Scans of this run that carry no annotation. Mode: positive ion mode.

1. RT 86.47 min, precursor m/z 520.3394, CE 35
# Mass,height
504.4808,100
503.4686,72
184.0864,70
185.0824,21
186.1030,14
502.5851,6
417.0282,2
337.2881,2

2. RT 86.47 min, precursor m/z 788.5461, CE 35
# Mass,height
603.4724,100
690.4324,2
604.1039,1

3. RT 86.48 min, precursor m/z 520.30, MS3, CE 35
# Mass,height
502.4320,100
183.9953,82

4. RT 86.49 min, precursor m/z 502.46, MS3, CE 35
# Mass,height
443.3797,100
180.9070,10
424.7206,6
306.9631,3
289.2553,3
213.1637,3
202.9854,2
261.2978,2

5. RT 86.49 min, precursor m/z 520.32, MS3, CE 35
# Mass,height
502.3946,100
184.0887,89
258.3137,2
166.1624,2

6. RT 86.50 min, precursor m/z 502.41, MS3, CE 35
# Mass,height
443.2684,100
444.2888,22
307.2792,5
180.5778,4

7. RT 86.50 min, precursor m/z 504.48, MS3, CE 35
# Mass,height
445.4057,100
263.1650,26
444.1467,20
417.1562,12
350.4125,7
162.9699,5
307.1762,4
154.8687,4
245.2616,4
165.0411,4
476.5811,3
309.4661,3
172.9015,3
246.4155,3
202.0839,2
180.8761,2
174.9189,2
423.8181,2

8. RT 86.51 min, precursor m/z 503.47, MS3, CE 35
# Mass,height
445.3703,100
444.3348,26
263.2650,10
443.5778,9
476.5711,4
308.4435,4
302.1566,3
281.2986,3
307.2937,3
246.5316,2
181.0749,2
268.6090,2

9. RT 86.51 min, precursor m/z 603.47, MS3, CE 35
# Mass,height
263.3051,100
265.1102,45
267.2524,29
319.3388,27
177.1145,23
247.1128,20
473.3622,20
547.6169,19
323.5511,13
187.4362,13
529.7112,11
190.9636,9
337.4224,9
251.2594,8
213.1969,7
341.2820,7
413.9611,4

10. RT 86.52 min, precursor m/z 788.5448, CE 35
# Mass,height
603.5941,100

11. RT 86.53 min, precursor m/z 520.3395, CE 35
# Mass,height
504.4791,100
503.4461,89
183.9878,67
185.1048,22
186.0303,10
337.2565,5
417.2615,2
263.0001,1

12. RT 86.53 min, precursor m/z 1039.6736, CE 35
# Mass,height
521.2794,100
520.3000,81
503.5461,35
522.3393,35
502.5897,23
704.4238,17
703.2257,10
705.4760,10
535.3938,7
534.3879,3
981.7341,3
982.6089,2
645.3629,2
684.7040,2
367.4452,2
536.3457,2
606.4282,1
797.8710,1

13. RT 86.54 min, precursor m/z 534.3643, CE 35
# Mass,height
355.1899,100
516.8813,55
499.3549,22
337.3057,18
263.1792,11
516.1442,10
245.2614,5
515.1580,2
407.3669,2

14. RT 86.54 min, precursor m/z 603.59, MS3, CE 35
# Mass,height
265.2774,100
529.5569,63
267.1752,47
321.3836,33
341.4109,30
319.4569,27
263.2845,24
217.3576,15
260.6194,14
337.4398,14
335.2018,11
339.3499,10
245.3313,9
249.3387,9
197.0187,7
303.3011,7
191.3191,6
431.4265,5

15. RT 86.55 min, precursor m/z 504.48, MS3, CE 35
# Mass,height
445.4024,100
263.2076,32
417.1693,25
444.3387,19
245.2322,15
443.7340,7
154.9590,5
350.3530,5
458.1733,3
309.2987,3
347.0838,2
306.7700,2
261.2623,2
242.0675,2
181.0747,2
406.3435,1
266.9557,1
162.9955,1

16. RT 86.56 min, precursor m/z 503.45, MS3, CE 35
# Mass,height
445.3441,100
444.3242,68
207.3617,7
443.0629,7
149.1075,5
265.4007,4
204.1714,4
350.5405,3
262.9617,3
308.0983,2
181.1444,2
349.9235,2
163.8839,1
184.2339,1

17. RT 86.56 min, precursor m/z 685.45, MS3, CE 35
# Mass,height
626.3765,100
502.7162,47
264.5710,21
516.5624,13

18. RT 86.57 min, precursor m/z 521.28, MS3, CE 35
# Mass,height
503.4306,100
184.0277,64
185.1012,11
502.4995,8
438.1158,8
195.7512,6

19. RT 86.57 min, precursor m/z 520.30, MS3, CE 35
# Mass,height
502.5095,100
184.0648,53
173.5721,4

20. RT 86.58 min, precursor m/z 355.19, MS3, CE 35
# Mass,height
337.2950,100
263.2997,75
245.3356,35
281.2263,21
265.1060,9
299.5048,6
149.0113,5
161.3383,4
156.8256,3
165.1481,3
167.2102,3
244.5050,3
158.9947,3

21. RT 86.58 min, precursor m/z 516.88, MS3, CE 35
# Mass,height
167.2349,100
498.6696,96

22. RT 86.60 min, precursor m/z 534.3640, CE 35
# Mass,height
355.1353,100
516.7568,32
337.3225,20
499.2974,16
263.1947,10
515.9490,8
517.4613,2

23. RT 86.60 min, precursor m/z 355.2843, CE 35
# Mass,height
263.2523,100
337.3433,95
245.2542,45
281.1360,28
265.1797,22
247.2778,6
283.3333,3
165.1278,3
178.9478,2
299.2827,2
153.1112,2
160.9811,2
149.1660,1
199.0866,1
181.1311,1
151.1024,1
189.1565,1
192.8839,1

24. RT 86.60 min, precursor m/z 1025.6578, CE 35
# Mass,height
964.4004,100
520.6611,72
351.3058,58
869.6924,53
514.9003,49
989.6240,38
862.5721,30
353.1478,13

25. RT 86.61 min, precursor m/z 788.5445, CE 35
# Mass,height
603.5831,100

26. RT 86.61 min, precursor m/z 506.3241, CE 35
# Mass,height
488.2652,100
337.3743,23
169.9880,8

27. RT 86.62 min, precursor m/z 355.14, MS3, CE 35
# Mass,height
263.2524,100
337.3163,92
265.1463,37
245.2347,23
189.2023,14
281.1200,13
121.0897,10
179.2844,6
175.1962,5
207.0161,4
211.1626,3
299.0920,2
303.3926,2
257.2167,2
164.6170,1
152.8711,1
203.2958,1
182.8192,1

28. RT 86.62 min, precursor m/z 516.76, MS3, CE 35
# Mass,height
481.7032,100
498.8016,67
510.7161,64

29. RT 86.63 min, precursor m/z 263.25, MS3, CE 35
# Mass,height
245.2646,100
148.9971,11
165.0234,11
189.2088,7
179.0777,7
161.2383,7
175.0351,6
167.1360,4
217.0958,3
121.1691,3
205.0770,2
162.9287,2
203.2968,2
219.3505,2
177.0105,2
135.1483,2
151.3408,2
146.9946,1

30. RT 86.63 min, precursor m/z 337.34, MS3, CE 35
# Mass,height
263.2458,100
245.2728,96
319.2871,69
207.2221,33
147.1616,23
221.2755,21
149.0098,18
121.1241,15
106.9719,15
203.1179,14
177.2106,13
155.1443,12
163.2297,12
242.9015,11
185.3635,9
189.2042,9
134.9930,9
279.2819,9

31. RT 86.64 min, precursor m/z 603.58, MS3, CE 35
# Mass,height
263.3011,100
265.2532,86
319.0284,68
247.0941,54
529.7217,37
267.1792,34
249.4185,34
321.2601,25
285.5143,25
319.6710,24
303.1838,16
175.3285,15
423.6758,12
176.9889,11
203.4544,10
511.6721,9
341.1072,8
265.8882,8

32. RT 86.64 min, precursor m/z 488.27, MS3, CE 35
# Mass,height
208.2855,100
413.3013,15
388.5161,15
195.6337,14

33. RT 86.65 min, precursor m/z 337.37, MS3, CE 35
# Mass,height
263.3168,100
132.8969,83
319.1189,73
149.1279,52
219.0287,50
163.0372,50
161.1077,48
122.9622,33
147.1068,32
109.2252,30
119.1255,29
203.1380,28
137.1330,26
134.9632,25
213.3450,22
156.8561,22
231.0773,21
175.2918,19

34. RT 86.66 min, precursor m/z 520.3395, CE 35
# Mass,height
502.4190,100
184.0723,79

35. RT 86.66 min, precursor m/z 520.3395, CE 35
# Mass,height
502.3993,100
184.0228,89
503.4147,55
185.0972,8

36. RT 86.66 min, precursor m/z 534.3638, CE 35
# Mass,height
355.0793,100
516.7578,54
337.3142,24
499.3054,16
263.2098,12
515.8846,8
245.2839,3
355.7021,2
517.5187,2
281.0002,2
481.3413,2

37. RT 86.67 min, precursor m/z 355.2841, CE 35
# Mass,height
263.1663,100
337.2988,84
245.2336,34
265.2018,28
281.1782,21
247.2167,6
163.1515,3
283.2874,3
165.0868,3
299.1576,1
189.2178,1
179.0623,1
210.8574,1
109.0438,1

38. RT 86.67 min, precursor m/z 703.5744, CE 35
# Mass,height
685.5214,100
626.1747,9
577.7427,4
573.3494,3
412.2866,2
604.3878,2
649.5143,2
658.4953,1
320.7776,1
304.0667,1
575.4662,1
313.1523,1
554.9656,1
594.8419,1
493.0290,1

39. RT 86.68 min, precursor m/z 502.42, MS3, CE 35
# Mass,height
443.2680,100
307.2392,2
163.0543,2

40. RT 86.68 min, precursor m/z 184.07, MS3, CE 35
# Mass,height
85.9454,100
124.9097,46
59.9865,9
166.1691,9
95.7146,1
165.5002,1

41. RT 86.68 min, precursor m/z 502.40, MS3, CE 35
# Mass,height
443.3081,100
444.3217,12
180.9986,3
307.2271,2
163.0826,2
263.4676,1
184.1000,1
319.5227,1
280.3258,1

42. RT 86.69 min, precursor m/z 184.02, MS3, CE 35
# Mass,height
86.0056,100
124.8874,48
165.8894,9
59.9695,8

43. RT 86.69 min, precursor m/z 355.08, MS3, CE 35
# Mass,height
263.1993,100
337.3320,68
265.2875,42
245.2675,33
280.9818,21
247.2162,16
165.0673,5
175.2954,4
319.0096,4
234.4369,4
140.8518,3
135.3501,3
147.4022,2
149.1648,2
124.9684,2
299.3503,2
170.7763,2
224.9804,2

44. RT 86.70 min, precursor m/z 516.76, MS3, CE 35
# Mass,height
498.2183,100
456.6620,73
237.5486,49
406.2923,48
499.3921,39
507.7722,33

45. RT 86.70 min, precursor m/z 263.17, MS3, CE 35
# Mass,height
245.2578,100
165.1241,14
189.2149,5
80.9386,4
175.1751,4
121.0629,4
135.1092,4
149.0692,4
141.0756,3
163.2017,3
136.9633,2
109.0509,2
221.1819,2
133.1047,2
178.9980,2
203.0316,2
167.2277,1
207.1824,1

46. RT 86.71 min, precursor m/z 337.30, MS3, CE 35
# Mass,height
263.2823,100
245.1927,84
319.2893,48
149.1561,22
163.0946,20
150.9346,16
109.0379,14
121.1412,13
179.0549,13
147.0985,13
301.3820,11
177.1420,11
135.1651,9
207.1248,8
161.2078,7
122.8706,7
281.6008,7
261.2715,7

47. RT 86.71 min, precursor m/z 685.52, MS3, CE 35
# Mass,height
626.3422,100
503.0317,42
264.1870,15

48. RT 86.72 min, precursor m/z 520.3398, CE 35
# Mass,height
502.3922,100
184.0499,84

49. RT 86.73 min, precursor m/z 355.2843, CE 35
# Mass,height
263.1366,100
337.2449,80
245.2747,33
265.2297,27
281.1413,22
247.2718,8
283.3489,3
319.3921,2
151.0821,2
164.9935,2
299.0055,2
149.1001,2
162.9732,1
120.9628,1
153.0790,1
197.1176,1
177.0276,1

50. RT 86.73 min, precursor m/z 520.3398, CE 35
# Mass,height
502.3831,100
183.9889,77
503.4235,43
185.0798,8

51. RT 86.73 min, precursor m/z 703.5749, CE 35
# Mass,height
685.5043,100
626.5811,13
686.4554,3
668.5550,3
329.1352,2
364.2691,2

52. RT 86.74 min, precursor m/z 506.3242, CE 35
# Mass,height
488.3098,100
337.3198,22
170.0401,8

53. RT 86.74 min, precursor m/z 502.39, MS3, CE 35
# Mass,height
443.3333,100
162.9921,3
245.3541,3
307.1074,2
319.1597,1
189.0576,1
180.9461,1

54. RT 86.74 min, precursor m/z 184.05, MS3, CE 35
# Mass,height
85.9450,100
124.9270,31
166.0398,7
60.0617,3
70.8020,2

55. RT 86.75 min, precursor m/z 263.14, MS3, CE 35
# Mass,height
245.2234,100
165.1861,12
175.1662,7
135.1391,5
149.0339,5
189.2082,5
108.9371,4
161.0675,4
121.0918,3
137.0384,3
133.1900,3
151.0013,3
163.0822,3
176.9548,2
179.0343,2
94.9284,2
152.9342,1
123.1557,1

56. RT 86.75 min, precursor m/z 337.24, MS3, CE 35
# Mass,height
263.2834,100
245.2405,97
319.2767,55
163.1661,18
193.2008,11
179.1090,11
164.9866,11
129.1277,10
149.0233,9
124.9124,9
207.1636,8
177.1053,7
131.1235,7
201.3832,6
161.2257,6
221.2510,6
105.0340,6
106.8791,6

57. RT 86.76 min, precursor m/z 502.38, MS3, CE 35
# Mass,height
443.3015,100
444.3755,6
162.9966,2
307.4041,2
289.3351,2
181.0184,1
319.2156,1
263.2555,1

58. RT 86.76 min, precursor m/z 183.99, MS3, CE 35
# Mass,height
85.9481,100
124.8754,32
60.0018,11
165.8467,5
70.9321,4
103.9431,1

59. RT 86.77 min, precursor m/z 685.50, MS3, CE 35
# Mass,height
502.6356,100
626.4275,81
667.6961,25

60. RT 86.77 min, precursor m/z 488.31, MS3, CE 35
# Mass,height
337.0837,100
143.5421,79
283.1361,61
255.8660,45
446.9477,41

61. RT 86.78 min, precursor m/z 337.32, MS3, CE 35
# Mass,height
245.0649,100
263.1557,82
319.4092,81
161.0560,56
165.0293,38
121.0418,38
123.0656,37
275.3029,33
175.1897,32
167.0179,31
137.2323,27
105.0952,26
107.1101,24
110.8081,24
187.1900,24
209.0968,23
243.3035,21
119.0628,21

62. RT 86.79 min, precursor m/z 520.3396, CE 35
# Mass,height
502.5095,100
184.0100,79

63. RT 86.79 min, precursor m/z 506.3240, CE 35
# Mass,height
488.2308,100
337.3120,18
169.9985,6

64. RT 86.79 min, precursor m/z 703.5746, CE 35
# Mass,height
685.5505,100
626.6088,4
667.3963,3
657.4388,3
364.0289,2
561.7912,2
452.0137,2
233.9441,1

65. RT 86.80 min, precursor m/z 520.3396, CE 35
# Mass,height
502.4090,100
184.0049,70
503.3951,29
185.1186,4

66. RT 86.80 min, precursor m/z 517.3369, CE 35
# Mass,height
499.3166,100
373.1187,29
481.2736,23
355.2430,22
407.4403,5
463.3171,5
263.2803,5
427.3619,3
337.3027,3
421.2475,3
500.0972,2
445.5120,2
295.2925,2
283.2816,1
397.4017,1
487.0634,1

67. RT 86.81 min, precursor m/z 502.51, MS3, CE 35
# Mass,height
443.3365,100
307.1329,3
174.8188,1
162.9561,1
181.0595,1

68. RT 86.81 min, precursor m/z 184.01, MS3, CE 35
# Mass,height
85.9586,100
124.9612,38
60.0003,9
166.1413,8
104.0175,2

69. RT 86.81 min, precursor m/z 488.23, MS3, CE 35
# Mass,height
198.6554,100
455.7645,73
151.9051,63
470.3030,57
469.5040,37

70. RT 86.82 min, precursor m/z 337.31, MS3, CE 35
# Mass,height
319.3316,100
135.0578,77
163.0535,68
177.0629,66
149.0173,66
273.3251,60
108.8896,43
263.0995,37
160.9559,32
261.2451,29
205.1233,29
245.4542,25
132.8101,25
173.2903,25
97.0315,22
282.8625,22
223.1032,21
185.2670,17

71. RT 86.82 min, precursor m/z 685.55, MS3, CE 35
# Mass,height
626.4368,100
502.6496,25
383.7382,8
264.5508,4
236.5654,2

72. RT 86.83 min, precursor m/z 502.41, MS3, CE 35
# Mass,height
443.3135,100
444.3138,17
162.9846,5
280.4576,2
263.3289,2
181.1473,2
307.1925,1
319.5558,1

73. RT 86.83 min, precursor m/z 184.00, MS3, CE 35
# Mass,height
86.0381,100
124.9699,52
59.9541,12
166.0145,5

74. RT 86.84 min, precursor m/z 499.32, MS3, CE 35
# Mass,height
481.2327,100
463.4272,34
445.5536,28
407.0882,25
427.3431,22
335.1016,13
260.9026,10
305.5356,10
381.5259,9
337.1173,9
353.5658,9
379.5421,8
277.0985,8
153.8982,8
229.2062,8
367.4459,8
421.4722,7
309.4795,6

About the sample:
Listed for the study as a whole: food metagenome, blank sample
Acquired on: LTQ-FT (Thermo Fisher Scientific)
Sample: food: Bread; organism: food metagenome
Study: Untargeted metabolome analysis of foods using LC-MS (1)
